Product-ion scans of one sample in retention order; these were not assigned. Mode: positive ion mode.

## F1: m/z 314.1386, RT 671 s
91.0494:87 92.0537:11 103.0514:32 105.0545:4 107.0471:8 108.0751:6 115.0625:4 116.0512:4 116.1051:4 117.0317:13 118.0646:8 119.0459:88 120.0536:8 121.0604:26 132.0533:3 136.0743:100 137.0802:6 177.0509:3 269.1021:4 270.1364:4 286.1825:4 299.1032:3 312.1513:6 314.1430:15

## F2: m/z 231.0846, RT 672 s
89.0359:8 102.0283:7 103.0516:87 104.0455:15 105.0324:6 106.0346:5 107.0808:6 110.0593:8 113.0469:8 115.0519:40 116.0496:13 117.0534:8 118.0555:6 120.0445:4 123.0659:5 127.0217:5 128.0653:4 130.0600:100 131.0496:7 140.0461:8 141.0543:6 144.0448:5 145.1142:5 156.0566:8 157.0720:6 158.0674:6 185.0779:4 213.0602:16

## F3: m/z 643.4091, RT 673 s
133.0896:98 135.0987:46 283.1721:37 295.1227:56 296.1867:53 301.1238:35 302.0993:40 309.1924:89 314.1420:58 317.7138:70 329.1190:37 353.2080:43 357.1813:54 365.1033:45 369.0775:40 377.1899:45 378.1961:56 379.1042:37 382.1303:42 397.2438:74 398.2389:40 399.2756:35 441.2653:70 485.2958:100 487.2560:39 626.1883:41 627.2487:39 641.1995:36

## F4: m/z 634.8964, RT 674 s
108.0442:41 111.0728:85 133.0882:65 263.0941:46 278.1030:44 293.1239:51 295.7022:68 302.1213:46 311.1594:56 322.1096:41 337.1178:66 343.0995:51 349.1526:44 350.1041:61 353.1120:42 368.1600:42 369.1076:100 370.0934:73 372.2409:41 373.1172:80 390.1940:54 417.1683:46 496.1358:46 584.1736:42 615.1498:47 616.2371:56 632.2626:41 633.2275:41

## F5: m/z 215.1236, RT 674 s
91.0484:4 93.0401:3 97.0467:3 105.0572:4 106.0468:3 107.0541:100 108.0645:48 109.0737:45 110.0885:5 115.0495:11 117.0622:3 120.0413:46 121.0642:11 138.0949:3 140.0370:3

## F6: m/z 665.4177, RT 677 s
109.0542:28 133.0835:100 265.1659:56 283.1796:28 285.1331:37 291.0978:29 302.0914:29 309.1909:50 327.1962:40 368.1381:29 371.2133:37 374.0956:29 387.1464:41 397.2514:56 399.2430:30 404.2240:58 405.2134:37 406.2184:36 411.1953:40 412.3282:31 432.2509:29 441.2799:60 448.1886:32 617.1896:33 647.2448:35 649.1786:29 656.8974:41 663.2924:40

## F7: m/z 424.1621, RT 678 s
98.0938:18 105.0593:16 133.0446:12 261.1491:20 264.0924:11 276.0833:24 279.1409:12 286.1080:13 289.0922:14 293.0884:11 300.0923:11 318.0901:21 319.0978:69 320.1130:53 321.1046:19 331.1098:13 361.1416:14 362.1411:11 364.1877:11 388.1332:27 391.1382:15 391.2422:20 405.1460:22 406.1503:100 407.1488:31 408.2651:11 422.2880:21 424.1561:91

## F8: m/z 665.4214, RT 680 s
105.0631:19 131.0764:17 133.0832:38 265.1634:21 279.0829:27 293.1125:23 295.6877:27 298.1115:21 317.6997:21 327.0927:18 348.1096:21 353.2197:38 361.1134:28 363.0935:22 371.2201:18 374.1539:23 387.1808:18 397.2743:21 404.2210:30 408.1326:25 412.3131:100 413.3225:19 415.2725:20 433.2598:19 645.1780:19 648.1746:19 651.2171:20 663.2222:34

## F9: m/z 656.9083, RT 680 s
121.0667:31 129.0513:31 133.0862:55 262.0910:26 267.0753:33 276.1013:39 278.0977:78 282.1145:36 291.1342:32 297.1144:29 314.0997:41 318.0657:25 321.1537:51 332.0884:26 351.1052:28 355.1517:29 363.1369:32 371.0881:30 379.1782:43 390.1941:100 395.1488:30 412.1092:25 412.3275:94 487.1878:30 522.1270:28 540.3715:26 654.2433:27 655.2220:60

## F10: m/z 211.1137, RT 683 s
91.0503:11 93.0490:12 94.0568:7 97.9816:3 98.0483:14 99.0636:7 104.0494:7 105.0599:5 108.0761:8 109.0690:9 113.0452:5 114.0879:13 115.0516:100 116.0475:9 117.0643:12 118.0994:7 119.0539:10 120.0656:9 120.9498:3 128.0429:6 130.0610:8 135.0871:18 136.0931:11 140.0488:6 147.0885:7 149.1087:6 151.0861:6

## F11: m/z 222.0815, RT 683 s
91.0483:96 93.0594:68 94.0645:88 103.0670:59 105.0749:100 106.0736:76 108.0694:51 112.0272:20 115.0487:94 117.0563:97 118.0623:63 119.0637:50 120.0473:64 121.0952:59 123.1064:40 128.0569:32 129.0535:58 132.0480:19 133.0681:44 134.0988:38 144.0579:31 148.0509:16 149.1021:46 159.0555:52 165.0633:38 205.1523:43

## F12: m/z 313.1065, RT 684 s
91.0488:71 92.0552:8 95.0882:5 103.0490:5 105.0974:12 106.0630:5 107.9944:10 118.0316:100 120.0460:10 121.0635:13 131.0598:6 132.0407:10 133.0467:6 140.0908:6 147.0707:5 153.0265:7 159.0528:5 194.0777:10 254.0477:5 266.1030:10 270.0703:10 271.0861:11 282.0991:9 297.1189:14 300.0935:10 301.0938:5 311.0900:9 311.2195:11

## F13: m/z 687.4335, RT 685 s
133.0810:56 274.1834:25 276.0820:18 296.1674:20 304.1593:39 309.1854:20 318.2108:24 319.1369:29 320.1006:20 327.1964:56 353.2281:41 369.1066:23 375.1790:20 377.1286:21 385.1498:19 387.1338:20 397.2231:32 398.2372:24 401.2602:24 412.3145:100 413.3219:19 414.3253:26 430.1451:19 625.7205:19 671.1973:19 678.9075:19 679.4099:23 685.2905:35

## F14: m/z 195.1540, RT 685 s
92.0408:14 93.0522:26 95.0538:23 96.0715:23 107.0606:100 108.0738:47 109.0711:23 116.1049:14 118.0462:17 119.0665:18 120.0396:69 120.9737:4 121.0700:55 121.9155:4 122.0812:50 123.0873:82 124.0936:15 129.0656:6 130.0586:15 132.0627:14 133.0764:98 134.0470:12 135.0848:76 136.0823:13 137.8752:5 146.9141:7 165.0597:20 177.1508:17

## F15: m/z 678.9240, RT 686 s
106.0729:36 109.0993:40 133.0815:58 264.0692:41 274.0872:46 280.0166:36 292.0898:68 293.1699:40 304.1584:68 308.1179:58 310.0967:100 313.1189:51 339.1409:37 363.0975:72 365.0789:41 369.0994:53 383.2574:44 401.2794:51 412.3162:44 413.3164:47 416.2477:39 417.1061:37 460.1108:58 460.2130:46 591.3461:44 659.2310:51 664.2269:37 677.2596:73

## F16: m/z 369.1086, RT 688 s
92.0488:8 104.0456:36 105.0408:17 115.0508:11 116.0474:8 117.0550:42 118.0585:20 120.0425:100 121.0431:13 130.0584:29 131.0688:14 132.0608:33 140.0469:9 143.0701:12 148.0367:86 149.0434:15 158.0622:9 176.0455:8 259.0883:8 287.0870:8 289.1049:11 305.0930:15 333.0873:56 334.0898:18 351.0954:71 352.1083:20 367.1766:11 369.1126:9

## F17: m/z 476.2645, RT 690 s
93.0656:4 94.0641:6 105.0632:7 109.0657:3 111.0889:6 117.0761:3 120.0416:100 121.0517:7 121.0871:8 123.0762:3 131.0833:4 268.0924:4 269.1604:7 286.1765:4 287.1660:6 288.1636:4 302.1604:5 304.1890:3 305.1863:6 319.0912:4 337.1630:4 342.1734:4 422.2414:13 423.2325:4 428.1492:5 429.1117:5 458.2231:4 474.2704:4

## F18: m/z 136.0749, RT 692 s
61.7017:24 120.0523:100 121.0738:46

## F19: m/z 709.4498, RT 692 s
120.0437:8 286.0900:6 292.0872:6 307.0835:6 309.1888:7 320.1292:5 325.1096:7 326.1673:6 333.0949:7 338.1564:12 344.1455:100 345.1468:23 346.1797:8 362.1992:6 364.2109:29 365.2104:11 367.0938:18 368.1277:7 369.1127:7 386.1847:11 412.3196:6 414.3396:9 424.0734:7 441.2684:5 466.0821:5 700.9371:7 706.2286:7 707.3951:9

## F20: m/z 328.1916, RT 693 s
91.0472:20 106.0715:22 120.0561:24 121.0595:23 129.0632:18 141.0968:27 142.0648:20 161.0757:22 180.0804:25 255.0539:22 264.0981:21 270.1847:25 270.7251:25 273.0792:20 273.1853:23 275.0666:22 283.1307:27 284.1387:24 293.0807:73 293.2060:40 296.1212:28 302.0962:19 308.0644:28 309.1169:73 310.1428:34 311.1005:100 312.1025:29 313.0704:20

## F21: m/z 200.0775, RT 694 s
91.0398:4 93.0475:4 97.0049:19 99.0218:26 99.9974:3 101.0135:3 102.0882:5 112.0183:14 113.0282:20 114.0314:8 115.0450:3 117.0467:4 126.0357:100 127.0363:14 129.0537:4 144.0565:3 198.1525:3

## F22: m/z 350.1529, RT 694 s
95.0481:5 103.0518:9 105.0627:10 106.0352:6 107.0662:6 118.0547:5 120.0656:12 128.0541:6 130.0663:12 135.1154:5 162.0779:6 261.0968:7 277.1366:14 278.1103:5 279.1875:5 288.0722:5 289.1107:7 301.1573:6 304.1289:7 307.1239:15 315.0768:12 316.1872:7 331.1014:7 332.1382:100 333.1394:37 334.1585:6 335.2893:5 350.1483:36

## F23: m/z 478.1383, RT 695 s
105.0623:8 107.0583:7 119.0848:6 120.0397:63 121.0447:13 130.0606:8 271.0799:8 275.0807:57 276.0865:6 305.1890:8 319.1147:7 341.1042:8 346.1234:24 357.1100:8 378.2573:7 391.1325:9 398.1207:8 416.1306:26 417.1064:6 418.1171:15 420.0923:7 428.1901:6 448.1823:9 458.1085:6 460.1264:9 463.1523:13 476.1842:7 478.1355:100

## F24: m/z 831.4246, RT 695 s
133.0965:22 156.0252:20 303.0994:25 309.1194:29 329.2398:20 394.1139:22 412.1420:21 417.1235:25 440.1529:28 444.1646:23 449.2405:21 452.2105:27 453.2013:40 469.2199:25 473.1633:26 483.2327:19 746.3687:49 763.3749:35 764.3557:100 765.3862:24 778.3772:40 781.3683:64 782.3777:78 783.3929:36 795.4170:23 797.4166:36 813.4161:55 814.4109:37

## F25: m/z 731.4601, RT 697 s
117.0809:59 133.0909:72 265.1496:100 283.0778:39 287.1273:43 293.2114:42 296.1722:42 312.0969:45 334.0878:50 344.1410:52 351.1939:40 353.2111:49 367.0781:42 371.0976:63 371.2171:89 372.1256:51 374.1093:45 380.0990:40 386.1762:44 391.1070:40 406.2127:44 414.3400:74 433.1300:60 472.1377:41 592.1218:43 705.3974:51 714.2362:49 729.2338:45

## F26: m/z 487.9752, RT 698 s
147.0816:41 276.0838:57 278.1101:35 281.0760:54 288.1329:60 299.0858:49 300.2065:34 302.1631:59 303.1152:39 316.0707:51 321.0875:37 326.1104:41 342.1267:36 348.1410:35 352.0991:41 353.0733:90 378.1156:49 378.3204:37 383.1266:41 383.2931:37 427.1364:40 435.1472:41 468.1701:37 470.1208:47 471.1459:51 472.1098:59 485.2666:57 486.1888:100

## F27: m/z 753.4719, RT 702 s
133.0818:60 266.0994:100 267.0965:57 278.1042:66 280.1020:39 317.0780:50 326.1162:35 346.1453:41 349.0938:33 350.1409:32 353.1199:33 353.2116:48 361.1008:43 367.1123:39 368.1229:34 374.0952:31 400.2073:41 406.2730:59 414.3303:71 434.1639:52 435.1219:37 452.1888:32 486.1630:42 488.1725:33 490.1471:42 720.1624:31 744.9303:61 751.2390:46

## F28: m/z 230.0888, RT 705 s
90.0301:23 91.0471:40 99.0398:19 101.0965:20 102.0459:21 103.0473:41 104.0422:44 105.0616:26 109.1052:23 110.1045:22 114.0425:22 115.0523:100 116.0425:33 117.0518:48 119.0533:16 121.0359:14 122.0858:21 128.0526:60 130.0608:69 132.0758:17 134.0748:15 140.0699:18 141.0452:19 143.0680:20 146.0091:26 155.0645:14 161.0959:23 170.0786:40

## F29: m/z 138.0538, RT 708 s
92.0359:10 112.0284:28 118.0573:15 120.0438:100

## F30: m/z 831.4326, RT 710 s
111.0807:11 156.0293:11 270.0738:13 288.0852:37 312.1809:10 329.1443:12 408.1729:11 452.2127:12 470.2334:13 501.2505:15 520.1766:100 720.3574:11 745.3793:30 746.3725:51 763.3766:36 764.3768:61 765.3855:15 770.3929:15 777.3905:13 778.3972:22 781.3882:17 782.3826:38 783.3907:13 795.3939:25 796.4099:50 797.4045:27 814.4185:38 815.4443:12

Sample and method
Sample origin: Streptomyces
Mass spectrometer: micrOTOF-Q II
Study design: Marine bacteria isolates were grown in A1 liquid medium and extracted with ethyl acetate for molecular networking. Isolates are annotated with insecticidal and cytotoxic activity and origin.
Preparation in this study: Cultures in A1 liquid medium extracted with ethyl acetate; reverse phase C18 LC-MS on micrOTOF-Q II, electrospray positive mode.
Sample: medium: A1 liquid medium; insecticidal activity class: A; extract: ethyl acetate; method: C18 reverse phase, ESI positive, micrOTOF-Q II; material: bacterial culture extract
Project: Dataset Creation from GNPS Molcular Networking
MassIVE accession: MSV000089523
